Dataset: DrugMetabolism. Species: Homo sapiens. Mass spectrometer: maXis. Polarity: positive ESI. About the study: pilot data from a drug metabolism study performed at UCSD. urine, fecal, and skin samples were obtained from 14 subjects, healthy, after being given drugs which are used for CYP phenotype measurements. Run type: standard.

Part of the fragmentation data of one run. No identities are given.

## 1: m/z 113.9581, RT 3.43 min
113.960	100
110.028	3
108.953	16
102.950	2
100.938	7
90.997	4
90.942	58

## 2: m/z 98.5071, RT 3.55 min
96.005	84
95.008	3
88.002	5
86.999	100
86.001	4

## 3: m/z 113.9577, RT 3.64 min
113.959	100
108.955	10
100.938	5
92.950	3
90.996	3
90.943	52

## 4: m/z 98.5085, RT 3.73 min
97.005	12
96.004	100
89.936	6
86.999	90
80.937	6
77.994	6

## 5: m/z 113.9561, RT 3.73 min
113.960	100
108.954	13
100.938	11
90.943	53

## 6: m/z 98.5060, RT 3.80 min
97.004	10
96.002	14
90.943	15
86.999	100
77.992	5

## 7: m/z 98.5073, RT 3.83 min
97.007	9
96.005	91
95.956	5
95.004	8
92.885	8
90.954	7
90.939	8
86.999	100
86.002	11
77.994	8

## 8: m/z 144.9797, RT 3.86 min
144.980	32
131.960	17
123.942	3
122.017	11
121.962	100
119.995	3
113.958	3
104.009	3

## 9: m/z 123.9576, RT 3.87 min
123.961	27
118.954	10
117.952	15
115.937	25
115.003	8
114.957	25
113.958	100
108.954	7
101.950	7
99.944	42
92.939	13
90.944	44

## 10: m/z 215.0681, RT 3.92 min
215.069	67
212.106	14
210.088	3
209.038	12
204.062	17
201.044	4
200.104	6
200.035	100
199.059	4
198.032	4
198.001	6
197.138	3
197.052	6
195.902	4
192.969	6
184.113	9
184.051	3
172.952	11
169.088	4
167.947	11
160.003	9
150.940	3
149.984	5
149.937	8
133.921	5
132.966	7
131.988	5
131.970	13
131.928	11
128.949	4
113.959	20
97.991	4

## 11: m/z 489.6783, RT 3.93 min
489.678	100
343.121	10
342.117	93
334.113	4
333.113	35
328.102	18
319.097	5
316.085	3
314.086	6
276.090	3
269.100	3
268.096	18

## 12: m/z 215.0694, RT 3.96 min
215.068	100
209.038	15
206.066	10
204.060	23
200.035	52
197.118	11
191.030	19
190.042	11
184.108	16
184.008	8
182.102	6
181.039	9
174.954	8
172.957	10
163.953	6
160.000	14
156.938	12
151.934	26
150.982	8
149.937	38
134.927	7
134.069	10
131.972	40
131.927	17
115.852	6
113.958	20
98.984	14

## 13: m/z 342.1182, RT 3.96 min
342.116	55
340.132	15
334.414	7
333.115	34
333.061	6
328.105	24
327.084	11
321.905	11
319.114	11
315.364	7
313.975	11
308.887	7
300.080	10
297.329	7
293.930	7
283.270	7
283.146	7
270.100	13
269.098	26
268.125	7
268.095	100
256.115	10
243.884	7
211.085	11
186.087	7
184.106	7
175.145	8
164.973	7
163.087	8
123.115	11
121.099	10
111.001	11
105.030	10
81.067	7
81.034	11

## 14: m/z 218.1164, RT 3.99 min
218.113	100
204.064	11
200.104	7
199.117	5
197.931	5
195.062	10
194.982	6
190.084	5
188.919	5
181.011	6
168.076	7
162.089	6
151.937	4
133.923	5
113.956	5

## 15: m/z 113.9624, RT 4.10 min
113.960	100
108.954	17
100.940	11
90.943	62

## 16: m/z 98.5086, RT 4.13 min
97.004	14
96.005	79
90.945	6
88.000	5
87.000	100
86.035	7
86.000	8
85.964	6

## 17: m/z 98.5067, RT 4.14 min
96.005	100
86.999	74
86.003	7
82.991	3
77.993	6

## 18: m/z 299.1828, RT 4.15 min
299.185	100
297.204	8
295.892	5
287.970	6
287.889	4
283.238	7
282.284	20
281.262	6
277.875	5
276.154	6
275.905	6
271.088	5
263.711	5
254.182	10
245.130	7
243.057	6
235.959	6
233.870	6
228.870	4
222.875	4
215.891	6
202.123	6
201.022	5
191.039	6
176.996	7
99.075	7

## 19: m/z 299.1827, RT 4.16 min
299.183	100
287.110	2
282.279	10
277.905	2
276.929	2
274.848	3
273.122	2
270.003	2
267.929	2
263.206	2
261.905	2
258.876	3
257.243	2
256.093	2
254.102	2
253.952	2
243.904	2
238.072	2
235.870	2
235.027	2
224.876	2
218.941	3
214.056	4
193.943	3
178.979	2
149.935	3
148.992	2
133.966	2
116.970	2
96.075	2

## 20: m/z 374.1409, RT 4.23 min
374.145	7
372.093	6
354.105	8
353.126	8
352.132	20
351.215	9
351.126	100
349.123	11
349.004	7
337.984	7
335.098	9
328.006	6
320.063	11
311.841	7
311.117	6
305.073	6
303.809	5
297.053	6
293.062	5
288.980	9
288.208	7
287.052	6
273.867	5
268.925	6
267.037	5
259.048	6
233.030	6
228.001	6
225.043	6
218.866	7
216.143	7
212.941	9
194.943	9
185.092	7
164.962	8
149.050	7

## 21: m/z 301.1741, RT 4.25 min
299.183	100
288.862	16
280.890	14
274.896	14
261.039	12
257.022	8
247.236	8
241.176	9
239.905	10
237.103	9
236.881	18
233.078	13
225.039	12
221.879	21
217.952	15
216.006	10
192.987	16
187.149	8
177.059	11
173.127	10
167.952	12
156.999	12

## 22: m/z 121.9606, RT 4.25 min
117.955	26
113.960	100
112.962	5
111.968	5
108.954	8
102.941	6
100.937	7
99.944	29
98.937	6
97.947	7
90.943	18

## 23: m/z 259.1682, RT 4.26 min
259.170	100
254.897	17
240.878	9
236.000	18
227.865	7
216.950	8
214.030	7
211.106	12
203.103	14
197.889	9
193.979	7
185.966	7
183.045	7
180.886	11
141.961	7
115.004	8
95.084	10

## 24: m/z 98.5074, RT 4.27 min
96.005	100
95.005	6
90.944	12
89.938	4
88.003	7
87.000	94
86.001	6
81.932	4
79.993	5
77.993	13

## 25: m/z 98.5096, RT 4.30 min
97.009	10
96.005	100
90.942	10
89.960	3
88.001	7
86.999	53
86.933	4
86.002	3
77.995	4

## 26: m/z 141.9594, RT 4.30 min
132.946	5
131.971	63
130.963	19
128.938	10
125.956	4
124.947	11
117.955	13
115.973	13
115.940	8
114.979	5
114.964	6
113.959	100
112.947	4
108.954	27
107.947	22
106.941	6
102.943	7
100.941	7
97.964	23
90.942	27
90.928	6
89.933	15
88.929	5
87.943	5
74.949	5

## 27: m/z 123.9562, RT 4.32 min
121.006	6
117.956	23
116.963	7
113.959	100
108.956	15
107.945	7
100.937	8
99.944	20
90.943	12
89.935	8

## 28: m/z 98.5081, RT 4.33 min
97.006	11
96.051	4
96.005	100
88.001	5
86.999	53
82.990	3
77.993	4

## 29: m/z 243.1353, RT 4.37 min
243.136	100
240.932	5
240.128	5
231.937	3
225.982	3
224.015	3
220.985	3
220.006	2
219.961	3
218.988	2
211.092	2
209.212	3
200.116	3
183.968	3
178.163	3
174.999	3
168.001	2
167.971	3
160.905	4
148.005	4
141.953	4
135.135	2
131.973	3
99.942	2
86.064	4

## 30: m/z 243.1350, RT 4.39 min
243.133	100
232.022	5
222.232	10
215.969	6
208.934	10
208.141	9
187.144	6
178.984	25
169.082	5
163.068	11
162.013	9
159.968	15
154.983	7
144.106	6
135.115	8
130.984	6
114.961	6

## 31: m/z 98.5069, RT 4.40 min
97.004	10
96.005	83
95.007	6
90.942	8
88.002	9
87.086	5
86.999	100
86.002	5
84.041	7

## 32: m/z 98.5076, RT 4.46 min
97.005	5
96.005	69
95.977	4
95.007	4
94.009	7
90.941	8
86.998	100

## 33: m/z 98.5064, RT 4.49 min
97.005	3
96.006	72
95.008	4
90.942	4
87.998	4
87.001	100
82.994	8
77.993	10

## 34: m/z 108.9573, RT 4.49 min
105.009	3
104.014	3
99.940	5
99.006	4
98.014	3
97.004	4
96.005	51
95.005	6
90.899	3
87.000	100
86.966	4
86.001	16
77.993	10

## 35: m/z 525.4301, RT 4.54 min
525.426	100
523.454	5
522.609	4
515.064	5
509.412	6
508.410	9
507.417	25
500.848	5
484.860	5
481.737	4
478.842	4
473.241	4
461.741	6
384.825	6
380.817	5
365.874	5
364.307	5
341.907	4
336.787	3
272.033	4
271.122	5
267.009	4
255.157	4
225.048	6
212.128	4
210.056	5
203.076	4
185.117	4
185.017	5
175.968	6
160.962	5
153.082	5
150.089	6
137.005	4
115.965	5
77.014	4

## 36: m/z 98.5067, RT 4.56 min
96.005	73
95.007	11
90.940	4
88.073	4
88.000	5
87.000	100
77.993	4
74.953	4

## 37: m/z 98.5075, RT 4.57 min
96.005	100
95.008	9
86.999	79

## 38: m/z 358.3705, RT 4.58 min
356.354	100
356.316	51
336.894	49
334.128	51
333.005	43
331.296	39
331.053	73
325.355	39
323.194	37
322.352	45
321.256	37
307.338	37
301.143	39
299.242	37
289.901	43
283.982	53
254.887	39
247.033	35
247.008	37
246.842	39
236.877	51
230.925	39
226.895	45
218.867	39
208.882	43
203.125	82
202.891	37
198.979	47
173.078	55
169.987	43
160.961	55
146.981	73
141.956	53
131.925	53
95.022	47
85.102	43

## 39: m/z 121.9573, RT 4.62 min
117.957	19
115.939	8
113.961	100
111.963	26
108.951	8
107.948	18
100.940	13
99.942	36
99.919	6
90.943	26
89.937	25

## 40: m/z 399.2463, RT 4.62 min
399.250	15
397.334	31
387.002	11
379.310	34
379.003	13
378.002	32
377.002	99
368.999	16
368.173	9
368.000	29
366.997	83
364.816	8
357.998	13
356.992	100
355.996	20
348.834	9
348.000	17
346.996	25
338.995	13
336.986	25
335.993	15
331.948	10
327.987	8
325.986	27
316.983	10
316.038	7
299.170	8
254.928	8
247.937	13
151.982	13
135.968	9
133.968	57
131.972	12
118.963	11
116.957	13
115.955	66
